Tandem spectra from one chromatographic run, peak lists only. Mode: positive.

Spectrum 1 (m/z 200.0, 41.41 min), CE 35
182.0; 6 | 158.8; 100 | 97.0; 2

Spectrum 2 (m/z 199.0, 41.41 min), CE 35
181.1; 30 | 180.2; 12 | 163.1; 14 | 158.0; 100 | 153.1; 11 | 128.0; 13 | 124.9; 14 | 121.0; 31 | 114.0; 16 | 110.9; 40 | 106.9; 32 | 99.9; 23 | 96.9; 71 | 94.9; 24 | 92.9; 18 | 85.9; 11 | 84.0; 10 | 82.9; 72 | 80.8; 28 | 71.9; 14 | 68.9; 27 | 66.9; 13

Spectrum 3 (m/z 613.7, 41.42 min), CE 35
613.9; 30 | 604.5; 16 | 597.4; 13 | 596.5; 20 | 594.8; 22 | 590.1; 31 | 585.5; 17 | 580.5; 29 | 572.7; 27 | 569.3; 11 | 568.7; 100 | 567.5; 30 | 539.7; 23 | 529.7; 28 | 493.8; 32 | 472.8; 22 | 439.1; 69 | 325.2; 25 | 308.6; 50 | 306.5; 79 | 298.3; 25 | 265.3; 11

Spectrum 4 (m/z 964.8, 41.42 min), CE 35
946.6; 30 | 944.3; 31 | 920.5; 64 | 919.5; 100 | 917.7; 28 | 857.6; 13

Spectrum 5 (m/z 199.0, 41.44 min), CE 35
180.8; 61 | 163.1; 15 | 157.7; 100 | 128.0; 21 | 120.9; 47 | 114.1; 26 | 110.8; 61 | 108.9; 16 | 106.9; 53 | 99.9; 47 | 97.9; 21 | 96.8; 78 | 94.8; 30 | 92.8; 39 | 85.8; 15 | 82.9; 70 | 82.2; 16 | 80.8; 38 | 79.0; 16 | 71.9; 27 | 68.8; 60 | 66.8; 16

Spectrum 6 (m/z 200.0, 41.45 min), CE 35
182.0; 7 | 158.8; 100 | 107.8; 2 | 98.0; 3

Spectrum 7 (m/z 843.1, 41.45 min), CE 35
827.7; 38 | 825.2; 100 | 807.5; 59 | 779.2; 27 | 690.7; 44 | 668.3; 25 | 519.4; 35 | 454.4; 35 | 337.9; 52 | 313.5; 46

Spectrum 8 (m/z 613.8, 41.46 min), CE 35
613.7; 43 | 595.6; 44 | 589.7; 25 | 573.1; 30 | 569.8; 18 | 568.0; 21 | 529.9; 15 | 483.3; 50 | 473.1; 17 | 437.1; 22 | 415.2; 100 | 349.8; 17 | 331.2; 11 | 309.0; 17 | 308.2; 50 | 307.4; 46 | 306.4; 96 | 305.3; 71 | 223.3; 14 | 174.8; 13

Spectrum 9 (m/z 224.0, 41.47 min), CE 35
208.1; 4 | 207.2; 11 | 205.8; 8 | 203.9; 3 | 200.9; 10 | 194.0; 3 | 193.0; 3 | 182.8; 100 | 181.2; 3 | 177.9; 3

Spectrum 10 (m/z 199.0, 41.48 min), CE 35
181.1; 76 | 158.0; 100 | 139.0; 14 | 135.2; 13 | 127.9; 22 | 124.9; 15 | 120.9; 29 | 114.0; 17 | 111.0; 78 | 107.9; 13 | 106.9; 44 | 100.0; 18 | 97.0; 74 | 94.9; 35 | 93.0; 21 | 86.0; 26 | 82.9; 75 | 80.9; 49 | 78.9; 19 | 69.9; 12 | 68.9; 44 | 66.8; 16

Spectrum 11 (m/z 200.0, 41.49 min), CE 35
182.0; 6 | 158.9; 100 | 96.9; 2 | 80.9; 2

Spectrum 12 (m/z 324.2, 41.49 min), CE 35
308.3; 2 | 307.0; 5 | 269.1; 100 | 268.1; 26 | 213.0; 2

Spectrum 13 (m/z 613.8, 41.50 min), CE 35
604.9; 25 | 595.9; 98 | 595.0; 39 | 593.8; 19 | 592.9; 24 | 584.9; 29 | 578.9; 100 | 578.1; 35 | 576.9; 27 | 567.3; 43 | 515.1; 53 | 510.8; 40 | 455.3; 43 | 397.2; 21 | 371.4; 29 | 354.8; 68 | 349.3; 55 | 331.4; 55 | 308.4; 74 | 307.2; 65 | 306.5; 36 | 221.2; 27

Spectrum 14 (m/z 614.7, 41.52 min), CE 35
614.6; 14 | 597.1; 19 | 593.6; 23 | 592.6; 5 | 572.8; 7 | 571.5; 4 | 570.7; 13 | 568.4; 6 | 566.4; 7 | 559.2; 10 | 525.3; 6 | 519.2; 6 | 508.2; 9 | 481.4; 8 | 439.2; 7 | 415.0; 4 | 403.4; 4 | 350.5; 10 | 327.2; 8 | 309.5; 5 | 308.4; 9 | 307.4; 100

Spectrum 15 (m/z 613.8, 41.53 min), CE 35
613.4; 19 | 596.2; 17 | 595.3; 39 | 591.6; 32 | 577.1; 29 | 567.8; 100 | 493.0; 18 | 473.3; 14 | 455.1; 12 | 415.1; 44 | 397.1; 13 | 349.4; 12 | 330.8; 22 | 310.4; 21 | 309.3; 25 | 307.3; 38 | 306.4; 66 | 305.3; 45 | 303.6; 13 | 265.4; 16 | 221.5; 19 | 176.9; 26

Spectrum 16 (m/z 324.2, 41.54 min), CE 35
306.7; 3 | 269.2; 100 | 268.2; 31 | 213.1; 2 | 212.2; 2

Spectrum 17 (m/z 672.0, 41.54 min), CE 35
662.9; 26 | 653.9; 89 | 645.7; 33 | 636.2; 26 | 627.3; 21 | 597.9; 83 | 558.2; 54 | 557.2; 22 | 514.9; 26 | 513.4; 29 | 482.1; 45 | 455.3; 25 | 435.1; 23 | 429.3; 100 | 395.9; 26 | 381.9; 21 | 364.5; 21 | 353.2; 20 | 351.5; 26 | 348.2; 37 | 323.3; 18 | 309.3; 23

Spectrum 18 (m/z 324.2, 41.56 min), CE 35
307.1; 6 | 269.1; 100 | 268.2; 33

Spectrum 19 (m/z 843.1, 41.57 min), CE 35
832.5; 14 | 829.8; 40 | 799.6; 37 | 776.4; 86 | 770.8; 79 | 742.6; 100 | 499.5; 71 | 471.8; 36

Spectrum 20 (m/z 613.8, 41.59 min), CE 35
595.7; 63 | 584.0; 25 | 577.7; 28 | 573.3; 100 | 564.3; 72 | 516.3; 15 | 473.1; 84 | 455.1; 20 | 439.0; 32 | 415.3; 57 | 385.5; 36 | 349.4; 85 | 348.2; 27 | 331.3; 21 | 308.9; 46 | 307.3; 50 | 306.4; 35 | 305.2; 79 | 273.0; 63 | 264.9; 37 | 221.0; 12 | 219.1; 21

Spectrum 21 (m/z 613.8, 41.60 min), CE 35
595.6; 79 | 569.7; 70 | 568.8; 30 | 567.7; 47 | 566.5; 80 | 562.1; 29 | 541.4; 65 | 517.0; 38 | 489.3; 44 | 463.6; 40 | 455.1; 95 | 419.4; 24 | 415.4; 100 | 397.1; 65 | 349.7; 23 | 321.4; 34 | 308.8; 36 | 307.5; 79 | 306.6; 91 | 265.2; 32 | 245.0; 35 | 177.2; 26

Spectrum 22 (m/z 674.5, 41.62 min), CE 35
664.9; 25 | 658.4; 50 | 657.0; 98 | 655.6; 34 | 650.4; 41 | 638.5; 32 | 629.0; 42 | 602.7; 100 | 579.0; 23 | 557.7; 25 | 459.2; 15 | 448.4; 70 | 427.1; 22 | 421.2; 21 | 327.6; 12 | 321.5; 29 | 306.1; 11 | 233.4; 22

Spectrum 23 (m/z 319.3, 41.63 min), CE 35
304.5; 5 | 302.0; 5 | 301.1; 66 | 298.7; 6 | 291.1; 6 | 277.9; 9 | 277.2; 8 | 276.4; 4 | 273.1; 14 | 263.2; 9 | 260.9; 8 | 259.2; 5 | 256.9; 20 | 255.1; 7 | 241.3; 5 | 230.6; 8 | 205.2; 5 | 198.4; 19 | 179.1; 100 | 140.8; 11 | 116.9; 26 | 108.9; 5

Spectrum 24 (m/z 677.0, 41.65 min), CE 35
659.4; 50 | 658.8; 100 | 656.3; 9 | 640.9; 40 | 639.5; 12 | 630.0; 12 | 623.6; 21 | 599.4; 8 | 583.4; 41 | 575.7; 6 | 461.4; 7 | 437.1; 12 | 309.4; 25

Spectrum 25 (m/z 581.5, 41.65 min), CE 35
568.9; 94 | 564.2; 55 | 563.1; 100 | 556.7; 9 | 551.0; 20 | 544.3; 15 | 538.7; 24 | 536.2; 9 | 535.0; 20 | 523.6; 27 | 513.0; 33 | 500.1; 18 | 474.8; 8 | 450.7; 23 | 388.6; 32 | 334.2; 18 | 329.3; 11 | 311.0; 16 | 295.3; 12 | 256.7; 31 | 255.4; 41 | 251.0; 31

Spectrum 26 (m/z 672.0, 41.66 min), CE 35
672.2; 65 | 669.9; 20 | 655.5; 33 | 654.6; 42 | 652.8; 38 | 638.1; 100 | 635.8; 15 | 634.7; 13 | 626.6; 17 | 600.5; 53 | 557.6; 35 | 543.9; 18 | 531.2; 34 | 473.1; 84 | 397.0; 38 | 315.2; 35 | 314.1; 22 | 219.3; 67

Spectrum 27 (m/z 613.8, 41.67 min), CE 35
604.3; 11 | 595.3; 30 | 585.8; 12 | 577.7; 11 | 572.5; 16 | 567.4; 8 | 561.4; 7 | 537.7; 16 | 509.7; 7 | 505.9; 12 | 488.9; 12 | 455.1; 17 | 410.3; 8 | 349.5; 10 | 348.3; 31 | 309.0; 21 | 308.4; 11 | 307.0; 100 | 293.1; 15 | 265.3; 17 | 257.2; 10 | 177.0; 9

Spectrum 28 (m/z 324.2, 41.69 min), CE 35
268.1; 100 | 212.1; 3

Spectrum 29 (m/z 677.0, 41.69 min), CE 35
676.8; 68 | 667.6; 20 | 659.1; 24 | 649.7; 31 | 635.7; 25 | 632.7; 13 | 630.5; 29 | 583.2; 46 | 553.0; 100 | 463.6; 32 | 388.3; 65 | 288.2; 49

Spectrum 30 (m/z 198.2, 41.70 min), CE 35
180.1; 20 | 163.1; 16 | 156.1; 14 | 128.0; 23 | 125.0; 22 | 121.0; 52 | 113.9; 36 | 110.8; 44 | 109.0; 15 | 107.0; 57 | 100.0; 30 | 96.9; 95 | 94.9; 54 | 92.9; 39 | 85.9; 14 | 82.9; 100 | 80.9; 51 | 78.9; 32 | 71.9; 17 | 70.9; 14 | 68.9; 52 | 66.9; 13

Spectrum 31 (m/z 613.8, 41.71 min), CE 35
613.8; 29 | 607.9; 16 | 595.6; 46 | 593.6; 31 | 578.0; 18 | 567.5; 42 | 553.3; 43 | 552.3; 14 | 513.2; 13 | 507.7; 27 | 504.9; 14 | 490.5; 20 | 464.0; 27 | 455.3; 15 | 443.3; 14 | 415.3; 20 | 409.3; 21 | 371.3; 27 | 307.1; 100 | 306.3; 22 | 264.9; 17 | 225.9; 15

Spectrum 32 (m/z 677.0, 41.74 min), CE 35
666.7; 24 | 662.0; 30 | 661.0; 19 | 659.7; 13 | 658.9; 100 | 653.3; 22 | 647.5; 45 | 641.2; 55 | 636.0; 9 | 617.3; 12 | 605.0; 26 | 548.5; 47 | 501.3; 12 | 423.2; 46 | 365.5; 32 | 217.3; 24

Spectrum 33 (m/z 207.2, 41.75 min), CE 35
189.1; 12 | 165.8; 4 | 165.1; 3 | 160.8; 5 | 150.9; 100 | 144.9; 30 | 132.9; 51 | 106.9; 3 | 88.9; 18

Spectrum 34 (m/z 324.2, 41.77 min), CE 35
268.1; 100 | 212.1; 3

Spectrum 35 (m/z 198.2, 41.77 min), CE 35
180.1; 28 | 163.1; 15 | 142.2; 13 | 135.1; 15 | 128.0; 31 | 125.0; 24 | 120.9; 48 | 113.9; 29 | 110.8; 44 | 108.9; 14 | 106.9; 45 | 99.9; 28 | 96.9; 100 | 94.9; 49 | 92.9; 36 | 85.9; 16 | 82.9; 98 | 80.9; 46 | 78.9; 22 | 71.9; 20 | 69.0; 59 | 66.8; 16

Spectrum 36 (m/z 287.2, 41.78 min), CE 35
271.0; 5 | 269.1; 100 | 266.9; 5 | 259.2; 15 | 251.0; 7 | 245.9; 32 | 242.2; 10 | 241.2; 6 | 231.0; 9 | 229.4; 7 | 228.7; 9 | 225.0; 28 | 213.1; 8 | 205.1; 8 | 198.9; 25 | 177.1; 7 | 175.0; 6 | 170.1; 5 | 163.1; 10 | 149.1; 20 | 146.9; 9 | 111.0; 6

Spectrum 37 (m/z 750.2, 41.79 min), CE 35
732.3; 20 | 716.0; 66 | 710.8; 35 | 705.0; 30 | 697.5; 71 | 662.6; 52 | 661.2; 26 | 654.1; 20 | 638.9; 19 | 632.9; 100 | 625.1; 61 | 421.3; 43 | 309.1; 26 | 267.3; 38

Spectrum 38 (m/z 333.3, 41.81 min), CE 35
333.4; 30 | 323.6; 15 | 315.7; 11 | 314.8; 100 | 305.2; 9 | 297.3; 12 | 292.1; 20 | 287.0; 60 | 285.2; 9 | 273.5; 7 | 257.0; 65 | 252.0; 11 | 250.1; 9 | 227.1; 15 | 198.7; 31 | 192.9; 95 | 174.9; 8 | 155.8; 7 | 140.9; 34 | 139.1; 8 | 116.9; 85 | 99.2; 7

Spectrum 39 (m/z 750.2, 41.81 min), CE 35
749.9; 14 | 737.5; 100 | 731.7; 28 | 730.0; 24 | 724.5; 28 | 718.4; 28 | 713.7; 21 | 712.0; 17 | 703.7; 6 | 660.4; 74 | 650.8; 28 | 645.8; 11 | 601.0; 28 | 591.2; 12 | 470.5; 11 | 435.2; 9 | 297.4; 6

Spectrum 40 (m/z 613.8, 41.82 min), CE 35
597.0; 42 | 595.4; 11 | 594.7; 11 | 590.9; 24 | 567.4; 100 | 539.4; 13 | 531.6; 27 | 521.5; 46 | 473.0; 41 | 470.9; 25 | 467.3; 14 | 451.0; 13 | 397.1; 13 | 387.1; 16 | 352.8; 9 | 349.3; 28 | 327.3; 31 | 307.6; 39 | 306.8; 43 | 305.7; 86 | 212.1; 18 | 181.2; 15

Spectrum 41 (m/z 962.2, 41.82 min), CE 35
961.9; 100 | 944.5; 23 | 941.7; 21 | 925.8; 8 | 916.4; 37 | 913.7; 73 | 806.8; 14 | 694.7; 25

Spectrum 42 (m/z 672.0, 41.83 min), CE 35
654.2; 18 | 653.5; 30 | 647.9; 47 | 640.1; 39 | 635.2; 65 | 625.9; 32 | 625.0; 24 | 611.7; 43 | 592.8; 20 | 570.3; 12 | 567.5; 100 | 513.4; 15 | 454.8; 26 | 415.4; 33 | 397.1; 42 | 364.9; 23 | 323.3; 47 | 309.1; 25 | 284.2; 19 | 278.7; 16 | 221.0; 18

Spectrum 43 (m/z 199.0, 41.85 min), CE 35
180.9; 45 | 171.0; 18 | 163.1; 15 | 157.9; 100 | 157.0; 13 | 156.0; 14 | 135.0; 14 | 128.0; 19 | 125.0; 26 | 121.0; 42 | 114.0; 24 | 111.0; 65 | 106.9; 41 | 100.0; 16 | 96.9; 68 | 95.0; 28 | 93.0; 23 | 82.9; 63 | 80.9; 28 | 78.9; 18 | 68.9; 41 | 66.8; 13

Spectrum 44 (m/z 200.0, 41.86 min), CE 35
182.0; 5 | 158.9; 100 | 83.9; 2

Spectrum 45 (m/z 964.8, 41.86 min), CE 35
965.0; 100 | 898.1; 29 | 653.4; 94 | 565.2; 44

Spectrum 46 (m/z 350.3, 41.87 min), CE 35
333.4; 40 | 332.8; 100 | 329.9; 6 | 318.5; 10 | 314.8; 13 | 308.9; 15 | 306.0; 6 | 304.9; 96 | 292.0; 9 | 287.0; 69 | 269.1; 51 | 267.3; 4 | 257.5; 6 | 218.3; 6 | 210.2; 10 | 209.0; 8 | 192.1; 8 | 165.0; 19 | 150.8; 6 | 141.8; 8 | 122.8; 6 | 106.9; 4

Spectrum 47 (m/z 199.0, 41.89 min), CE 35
181.1; 30 | 180.1; 15 | 170.9; 11 | 163.1; 11 | 157.9; 100 | 128.1; 13 | 123.0; 9 | 121.0; 37 | 114.0; 18 | 110.9; 50 | 109.0; 11 | 107.0; 31 | 100.0; 27 | 98.0; 18 | 96.9; 50 | 94.9; 26 | 92.9; 22 | 83.0; 44 | 80.9; 27 | 78.9; 12 | 71.0; 10 | 68.9; 21

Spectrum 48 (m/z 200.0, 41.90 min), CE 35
182.0; 6 | 158.9; 100 | 111.9; 2 | 108.0; 2 | 98.0; 2 | 95.9; 3 | 82.8; 2

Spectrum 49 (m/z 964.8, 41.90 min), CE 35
964.6; 23 | 943.7; 100 | 919.6; 31 | 904.8; 18 | 516.4; 14

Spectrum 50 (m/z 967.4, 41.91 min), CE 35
967.2; 52 | 950.5; 100 | 938.9; 34

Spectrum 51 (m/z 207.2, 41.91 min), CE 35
189.1; 13 | 165.9; 6 | 162.9; 2 | 160.8; 3 | 151.0; 100 | 145.0; 39 | 132.9; 63 | 107.0; 5 | 88.9; 23

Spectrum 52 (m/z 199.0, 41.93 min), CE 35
181.1; 48 | 163.1; 21 | 158.0; 100 | 157.1; 18 | 121.0; 49 | 114.1; 18 | 111.0; 42 | 106.9; 48 | 100.0; 30 | 98.0; 15 | 96.9; 74 | 96.0; 13 | 95.0; 33 | 92.8; 35 | 85.9; 14 | 82.9; 62 | 82.1; 18 | 80.9; 37 | 78.9; 23 | 71.9; 15 | 68.8; 45 | 66.8; 14

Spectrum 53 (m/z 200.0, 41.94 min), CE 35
182.1; 5 | 158.9; 100 | 112.0; 2 | 82.9; 2

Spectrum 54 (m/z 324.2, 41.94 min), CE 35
307.2; 2 | 283.7; 2 | 269.1; 100 | 268.1; 29 | 213.0; 3

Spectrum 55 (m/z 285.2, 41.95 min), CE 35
268.1; 9 | 267.2; 100 | 244.0; 9 | 243.2; 94 | 240.3; 16 | 239.1; 8 | 229.0; 23 | 225.1; 57 | 223.0; 33 | 213.1; 8 | 211.1; 16 | 197.2; 70 | 189.1; 32 | 183.1; 18 | 175.1; 9 | 173.9; 10 | 173.0; 9 | 169.0; 22 | 155.1; 44 | 147.0; 48 | 123.0; 48 | 121.0; 10

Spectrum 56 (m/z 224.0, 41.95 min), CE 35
208.0; 9 | 207.1; 13 | 206.1; 9 | 200.8; 6 | 182.8; 100

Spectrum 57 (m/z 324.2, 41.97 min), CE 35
308.3; 2 | 307.1; 6 | 269.1; 100 | 268.1; 32 | 212.1; 3

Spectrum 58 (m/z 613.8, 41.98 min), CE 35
613.7; 42 | 604.8; 20 | 597.1; 15 | 595.7; 79 | 586.3; 16 | 572.5; 24 | 568.5; 23 | 567.1; 30 | 556.3; 17 | 519.8; 24 | 510.2; 39 | 473.2; 24 | 455.2; 95 | 374.2; 17 | 349.2; 29 | 338.0; 15 | 307.4; 78 | 306.7; 47 | 305.7; 100 | 284.3; 23 | 274.1; 47 | 265.2; 55

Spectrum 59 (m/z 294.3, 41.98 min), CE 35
276.1; 10 | 252.9; 4 | 249.1; 100 | 231.1; 6

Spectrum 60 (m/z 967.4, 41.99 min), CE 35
947.8; 100 | 912.5; 17 | 910.9; 15 | 895.8; 20 | 892.9; 10 | 867.7; 42

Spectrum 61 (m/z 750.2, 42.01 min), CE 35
732.1; 91 | 729.1; 72 | 713.6; 20 | 710.4; 100 | 706.5; 50 | 704.8; 92 | 703.8; 25 | 703.0; 73 | 693.5; 86 | 679.3; 75 | 641.7; 55 | 633.4; 57 | 622.6; 39 | 608.2; 23 | 436.7; 86

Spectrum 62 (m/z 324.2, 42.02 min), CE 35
308.3; 2 | 307.1; 7 | 269.2; 100 | 268.1; 29 | 212.9; 2

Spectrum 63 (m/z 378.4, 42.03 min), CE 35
372.2; 3 | 369.4; 4 | 363.3; 5 | 361.1; 21 | 360.1; 8 | 357.5; 6 | 354.6; 6 | 342.2; 4 | 336.9; 22 | 333.1; 100 | 332.4; 15 | 316.1; 2 | 314.9; 15 | 314.1; 5 | 308.5; 2 | 307.3; 3 | 297.1; 14 | 289.0; 3 | 271.1; 3 | 223.3; 2 | 203.0; 3

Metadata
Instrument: LTQ-FT (Thermo Fisher Scientific)
This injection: a blank or control run
Project: LC-MS analysis of 15 vegetables and fruits
